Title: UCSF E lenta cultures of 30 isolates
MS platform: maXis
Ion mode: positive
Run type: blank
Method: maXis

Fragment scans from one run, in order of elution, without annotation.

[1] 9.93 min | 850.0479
Mass,Height
807.999,100
809.008,13
245.937,13
850.047,12
197.078,8
675.975,7
195.104,6
655.983,5
137.058,5
227.924,5

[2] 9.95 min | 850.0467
Mass,Height
807.998,100
675.982,23
808.993,18
563.970,11
248.915,10
850.051,9
245.935,8
237.107,8
299.925,7
655.987,7

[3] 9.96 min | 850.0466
Mass,Height
808.001,100
809.008,14
675.982,12
543.968,8
850.058,8
195.102,8
181.079,7
847.420,7
359.946,6
245.935,6

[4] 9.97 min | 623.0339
Mass,Height
623.029,100
267.943,66
247.936,60
227.924,51
181.086,50
123.043,48
95.085,47
228.908,46
540.004,46
125.989,36

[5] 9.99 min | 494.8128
Mass,Height
489.802,100
381.804,94
123.041,74
426.799,63
493.227,59
215.790,54
99.043,43
265.105,34
363.789,33
123.082,32

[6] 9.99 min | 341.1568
Mass,Height
341.160,100
339.141,25
137.054,23
209.076,22
138.066,15
137.095,14
116.077,13
279.194,13
123.117,12
283.265,10

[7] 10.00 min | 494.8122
Mass,Height
381.800,100
426.802,81
489.805,75
471.798,73
493.219,62
123.041,43
408.786,40
251.123,37
235.135,35
265.790,33

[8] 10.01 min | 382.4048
Mass,Height
382.404,100
123.041,16
137.057,16
255.119,15
121.062,13
181.084,10
251.128,9
251.089,9
163.075,7
267.124,7
